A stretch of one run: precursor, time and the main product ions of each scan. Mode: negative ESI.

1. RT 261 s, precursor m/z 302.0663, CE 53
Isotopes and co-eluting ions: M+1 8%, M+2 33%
59.8104 | 75
141.5915 | 99
210.7336 | 100
222.6090 | 95

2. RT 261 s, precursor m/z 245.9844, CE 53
61.9884 | 100
74.0579 | 8
91.9895 | 38
218.7612 | 7

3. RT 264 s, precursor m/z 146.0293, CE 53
54.3744 | 81
54.9295 | 84
68.4939 | 83
70.8295 | 96
84.4080 | 92
93.4767 | 94
120.1559 | 100

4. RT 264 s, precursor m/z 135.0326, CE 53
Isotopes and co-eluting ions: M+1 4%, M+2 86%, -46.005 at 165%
65.0145 | 45
66.0099 | 17
91.9886 | 4
91.9940 | 6
92.0263 | 100
106.0297 | 4
135.0328 | 66

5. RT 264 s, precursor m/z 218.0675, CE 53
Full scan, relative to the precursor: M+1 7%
51.4968 | 75
52.1724 | 78
54.3578 | 76
57.5249 | 81
58.5315 | 70
59.1697 | 79
68.7819 | 87
69.7560 | 79
93.1805 | 89
103.1843 | 86
105.7713 | 99
133.7001 | 89
135.6872 | 100

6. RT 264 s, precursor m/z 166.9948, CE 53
53.2179 | 22
68.9959 | 100
74.8564 | 24
75.2670 | 32
76.1850 | 28
91.9900 | 43
123.4470 | 28

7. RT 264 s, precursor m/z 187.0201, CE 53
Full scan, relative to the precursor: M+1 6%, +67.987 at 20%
52.9084 | 78
65.0895 | 75
91.9917 | 100
144.8907 | 83
151.9643 | 81

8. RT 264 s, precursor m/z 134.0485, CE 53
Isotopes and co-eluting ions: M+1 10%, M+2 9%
55.0191 | 37
70.0577 | 37
91.9917 | 100
107.0377 | 75
134.0485 | 46

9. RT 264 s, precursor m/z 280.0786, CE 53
61.9884 | 75
63.9625 | 22
66.9883 | 17
79.9576 | 100
91.9905 | 43
92.0513 | 28
120.0472 | 60
133.1069 | 21
183.0085 | 25
229.8803 | 24
237.1643 | 23

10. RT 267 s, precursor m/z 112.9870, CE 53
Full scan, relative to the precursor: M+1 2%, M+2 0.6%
68.9958 | 100
112.9871 | 5

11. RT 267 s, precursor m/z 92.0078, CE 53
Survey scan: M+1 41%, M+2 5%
56.5002 | 69
60.2516 | 79
68.9839 | 100
71.4238 | 70
80.5810 | 73

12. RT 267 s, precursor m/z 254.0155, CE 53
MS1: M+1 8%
61.9884 | 100
91.9918 | 8

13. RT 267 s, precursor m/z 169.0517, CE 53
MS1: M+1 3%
58.2652 | 42
62.7643 | 44
67.1408 | 49
91.9921 | 100
96.2304 | 52
169.0519 | 68

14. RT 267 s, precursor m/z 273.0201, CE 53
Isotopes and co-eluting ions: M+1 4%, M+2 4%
55.7297 | 13
56.7102 | 13
68.9959 | 100
69.4333 | 14
77.4785 | 16
88.7572 | 16
89.0253 | 24
89.7386 | 14
97.4291 | 17
202.5535 | 16

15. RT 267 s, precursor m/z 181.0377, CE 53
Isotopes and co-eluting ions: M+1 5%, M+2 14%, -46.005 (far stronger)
50.9755 | 7
50.9925 | 6
65.0146 | 34
66.0097 | 14
66.9365 | 7
92.0262 | 100
116.0587 | 7
135.0325 | 57

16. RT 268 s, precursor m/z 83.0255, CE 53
53.2647 | 17
56.7077 | 18
66.3993 | 17
73.0191 | 22
76.2877 | 20
83.0255 | 100

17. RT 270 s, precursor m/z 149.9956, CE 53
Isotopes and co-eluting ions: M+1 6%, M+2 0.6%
69.9161 | 27
91.9884 | 52
91.9942 | 39
106.0059 | 79
149.9959 | 100

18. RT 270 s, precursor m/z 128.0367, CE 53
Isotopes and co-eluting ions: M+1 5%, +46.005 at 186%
54.3978 | 9
54.7074 | 10
63.4838 | 11
64.4163 | 10
69.0739 | 10
73.5462 | 10
109.5213 | 10
121.4997 | 12
128.0367 | 100

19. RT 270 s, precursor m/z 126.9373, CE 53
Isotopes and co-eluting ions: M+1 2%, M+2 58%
51.0925 | 9
55.1581 | 12
70.5774 | 11
75.3677 | 11
82.9465 | 100
86.4917 | 12
91.3554 | 11
91.9898 | 13

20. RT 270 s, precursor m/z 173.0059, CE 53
65.0148 | 26
92.0262 | 100
93.9766 | 13
135.0329 | 70

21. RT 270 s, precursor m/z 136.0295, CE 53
65.0145 | 26
66.0096 | 6
66.0179 | 31
67.0131 | 7
92.0262 | 32
93.0233 | 28
93.0296 | 100

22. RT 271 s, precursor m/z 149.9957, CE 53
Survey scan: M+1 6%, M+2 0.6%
50.0199 | 77
51.5951 | 70
58.2708 | 95
62.9310 | 80
66.1654 | 81
68.0369 | 91
70.2087 | 88
85.4135 | 86
97.3538 | 100
116.8166 | 87
127.5994 | 96

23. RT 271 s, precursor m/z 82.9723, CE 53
57.2110 | 89
58.1225 | 84
59.3274 | 95
60.9401 | 100
66.0645 | 98
69.2951 | 94
73.2484 | 91

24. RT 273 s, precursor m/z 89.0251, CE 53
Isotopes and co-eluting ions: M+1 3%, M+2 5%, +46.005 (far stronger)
57.8918 | 3
58.8995 | 3
71.0141 | 5
73.8953 | 3
89.0252 | 100

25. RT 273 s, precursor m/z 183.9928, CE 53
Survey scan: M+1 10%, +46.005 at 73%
68.9958 | 100
69.9992 | 48
91.9902 | 20
112.9877 | 8
113.9909 | 18

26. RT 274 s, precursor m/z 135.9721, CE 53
65.0145 | 28
66.0100 | 11
66.0179 | 33
67.0068 | 6
67.0132 | 9
92.0261 | 36
93.0233 | 21
93.0296 | 100
134.0203 | 5
135.9722 | 11

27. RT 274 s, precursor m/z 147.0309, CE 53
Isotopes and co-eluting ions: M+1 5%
59.0137 | 72
61.0539 | 38
91.9915 | 100
112.0164 | 47
129.0986 | 49
140.8403 | 43

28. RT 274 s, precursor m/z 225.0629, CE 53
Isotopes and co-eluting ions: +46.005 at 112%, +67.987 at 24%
91.9926 | 100
92.0266 | 89
111.8734 | 68
175.8276 | 63
182.1617 | 74

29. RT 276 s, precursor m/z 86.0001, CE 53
65.8064 | 5
68.9865 | 6
71.1466 | 6
86.0002 | 100

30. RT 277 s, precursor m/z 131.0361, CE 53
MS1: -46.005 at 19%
52.7943 | 64
69.6538 | 100
75.2449 | 69
79.2184 | 68
80.9957 | 73
91.4903 | 75
91.9929 | 86
120.4217 | 89
122.8821 | 82

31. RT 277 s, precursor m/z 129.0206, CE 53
84.9438 | 56
91.9907 | 100
95.1217 | 22
124.0358 | 25

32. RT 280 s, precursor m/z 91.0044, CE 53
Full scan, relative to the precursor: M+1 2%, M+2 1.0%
54.4671 | 94
54.9170 | 100

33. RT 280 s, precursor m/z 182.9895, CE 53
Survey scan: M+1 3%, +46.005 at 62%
68.9959 | 100
112.9871 | 25

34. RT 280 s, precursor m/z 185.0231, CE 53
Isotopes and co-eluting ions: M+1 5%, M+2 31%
52.9191 | 16
59.0885 | 22
60.9313 | 18
68.9958 | 100
91.9908 | 93
111.0305 | 22
114.9916 | 24
119.0603 | 25

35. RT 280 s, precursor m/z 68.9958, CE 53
52.4358 | 100
55.6820 | 90

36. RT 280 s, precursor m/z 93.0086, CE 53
64.0069 | 51
65.0148 | 100
65.9985 | 32
93.0104 | 86

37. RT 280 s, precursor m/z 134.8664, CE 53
65.0145 | 42
66.0098 | 17
92.0262 | 100

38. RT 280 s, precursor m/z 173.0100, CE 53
51.9406 | 20
91.9890 | 33
92.0261 | 100
135.0329 | 77

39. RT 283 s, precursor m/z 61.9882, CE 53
61.9883 | 100

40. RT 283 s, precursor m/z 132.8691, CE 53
58.9122 | 6
68.9958 | 100
71.0141 | 21
74.0278 | 8
91.9897 | 8
112.9870 | 13
115.0050 | 16
132.8693 | 85

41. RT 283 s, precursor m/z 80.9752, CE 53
50.1056 | 88
55.5098 | 86
67.7733 | 100
79.2010 | 86

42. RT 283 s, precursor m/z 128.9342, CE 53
58.5162 | 14
64.8457 | 13
81.7152 | 16
84.9438 | 100
85.2737 | 14
91.9900 | 18
111.5673 | 16
121.2669 | 17

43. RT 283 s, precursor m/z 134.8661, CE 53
65.0146 | 42
66.0099 | 15
92.0262 | 100
106.0298 | 4
134.8669 | 13

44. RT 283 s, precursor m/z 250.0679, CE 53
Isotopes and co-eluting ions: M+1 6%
58.0298 | 14
61.9883 | 100
88.7169 | 10
126.2991 | 12
131.0064 | 13
241.4886 | 10

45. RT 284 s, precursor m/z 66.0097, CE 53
52.2212 | 1
60.3248 | 2
66.0098 | 100

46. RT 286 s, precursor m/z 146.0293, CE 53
50.4695 | 36
52.7987 | 32
91.9910 | 100
97.8483 | 48
107.7660 | 44
117.5364 | 44
118.9926 | 52
124.5894 | 41
129.6475 | 45

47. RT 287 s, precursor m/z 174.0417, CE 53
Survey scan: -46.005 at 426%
79.9879 | 47
84.0745 | 55
91.9897 | 100
91.9947 | 45

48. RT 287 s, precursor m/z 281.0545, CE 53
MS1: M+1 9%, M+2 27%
50.0510 | 99
68.1616 | 95
69.9760 | 88
107.7502 | 100

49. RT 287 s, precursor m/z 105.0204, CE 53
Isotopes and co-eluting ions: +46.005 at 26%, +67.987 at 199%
65.0896 | 27
72.9935 | 66
94.0866 | 30
105.0205 | 100

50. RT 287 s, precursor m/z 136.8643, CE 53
52.8993 | 18
65.9985 | 31
91.9923 | 37
136.8641 | 100

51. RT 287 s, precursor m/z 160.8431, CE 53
62.4562 | 63
63.6773 | 54
65.4769 | 65
67.0934 | 59
68.7955 | 63
77.7242 | 65
87.1836 | 71
147.8675 | 71
160.8445 | 100

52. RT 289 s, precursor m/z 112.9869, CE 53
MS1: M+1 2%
68.9959 | 100

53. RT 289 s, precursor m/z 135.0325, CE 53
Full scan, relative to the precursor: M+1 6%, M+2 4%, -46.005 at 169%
65.0145 | 42
66.0099 | 17
89.0251 | 5
92.0263 | 100
99.9271 | 4
133.0176 | 4
135.0328 | 58

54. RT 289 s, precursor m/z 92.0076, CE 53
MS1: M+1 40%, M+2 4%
59.0145 | 79
63.3182 | 81
69.4979 | 100
81.7864 | 91

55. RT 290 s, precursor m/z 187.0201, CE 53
58.0297 | 100
84.0463 | 5
91.9927 | 4
123.0598 | 4
125.0735 | 28
127.0529 | 28
128.0368 | 5
145.0634 | 25
169.0632 | 5

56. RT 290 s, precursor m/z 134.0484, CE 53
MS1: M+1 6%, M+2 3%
81.9772 | 19
91.9889 | 23
92.0260 | 19
107.0377 | 31
134.0492 | 100

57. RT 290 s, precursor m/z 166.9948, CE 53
55.9645 | 18
57.0147 | 20
68.9959 | 100
77.8973 | 18
90.0249 | 20
91.9926 | 33
116.8635 | 19
118.0127 | 19

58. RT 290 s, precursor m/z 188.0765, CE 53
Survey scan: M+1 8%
50.3087 | 71
53.1360 | 74
55.2916 | 83
56.0918 | 79
56.2548 | 67
65.6198 | 86
76.1703 | 88
81.2266 | 85
91.9904 | 100
149.8591 | 99
159.8808 | 93
183.4775 | 94

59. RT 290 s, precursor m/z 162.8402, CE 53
61.0221 | 51
91.9897 | 100
120.8562 | 63
124.8761 | 72

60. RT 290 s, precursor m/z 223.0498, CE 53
58.0300 | 65
82.4072 | 28
83.5870 | 32
85.2879 | 34
91.9920 | 100
115.5645 | 32
187.0744 | 53

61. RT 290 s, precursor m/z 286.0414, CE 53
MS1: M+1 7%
53.9236 | 8
61.9883 | 100
91.9875 | 11
91.9925 | 22

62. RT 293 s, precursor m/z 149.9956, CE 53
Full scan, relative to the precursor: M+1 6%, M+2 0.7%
58.9600 | 17
91.9910 | 100
106.0061 | 48
149.9955 | 91

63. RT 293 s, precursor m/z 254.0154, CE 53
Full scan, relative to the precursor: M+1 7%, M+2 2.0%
61.9884 | 100

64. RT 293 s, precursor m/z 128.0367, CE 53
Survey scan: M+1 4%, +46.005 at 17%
56.2557 | 8
63.4361 | 11
80.6084 | 10
86.6998 | 10
91.9905 | 12
128.0366 | 100

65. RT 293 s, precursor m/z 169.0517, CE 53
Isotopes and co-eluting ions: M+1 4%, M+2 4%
50.9410 | 47
83.0144 | 85
91.9899 | 100
91.9946 | 86
119.9275 | 60

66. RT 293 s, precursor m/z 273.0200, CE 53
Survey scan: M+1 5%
68.9958 | 100
91.9888 | 42
112.9880 | 32
158.8194 | 19
173.0710 | 18
225.0390 | 17

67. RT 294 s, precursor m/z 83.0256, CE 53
50.4303 | 14
54.7212 | 15
65.2944 | 18
69.1811 | 19
78.6114 | 15
78.9248 | 16
83.0256 | 100

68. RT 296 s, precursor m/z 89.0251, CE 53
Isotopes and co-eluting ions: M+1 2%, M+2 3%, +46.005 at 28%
88.2705 | 3
89.0252 | 100

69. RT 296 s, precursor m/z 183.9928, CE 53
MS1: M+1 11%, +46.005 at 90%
68.9959 | 100
69.9993 | 50
91.9904 | 10
112.9870 | 9
113.9904 | 23
126.8382 | 5
148.8294 | 4

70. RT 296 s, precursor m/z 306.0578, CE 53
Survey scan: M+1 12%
61.9883 | 100

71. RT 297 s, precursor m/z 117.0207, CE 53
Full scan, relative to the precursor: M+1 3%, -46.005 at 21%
54.3805 | 9
63.2776 | 9
71.4109 | 10
72.7129 | 11
73.0296 | 100
78.4201 | 13
78.8320 | 10
91.9935 | 13
117.0210 | 20

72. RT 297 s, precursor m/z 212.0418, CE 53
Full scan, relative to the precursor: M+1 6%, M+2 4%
61.9884 | 100
81.0603 | 5
88.8605 | 4
91.9902 | 8

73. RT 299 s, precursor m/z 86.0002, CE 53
60.3271 | 5
75.0377 | 6
86.0002 | 100

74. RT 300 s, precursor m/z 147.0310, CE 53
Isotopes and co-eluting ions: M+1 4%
54.6011 | 29
56.5209 | 36
59.0139 | 100
65.7057 | 31
70.7412 | 30
91.9894 | 78
91.9941 | 41
135.7674 | 37
140.7366 | 39

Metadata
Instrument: Thermo Q Exactive Orbitrap
Run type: pooled QC
Sample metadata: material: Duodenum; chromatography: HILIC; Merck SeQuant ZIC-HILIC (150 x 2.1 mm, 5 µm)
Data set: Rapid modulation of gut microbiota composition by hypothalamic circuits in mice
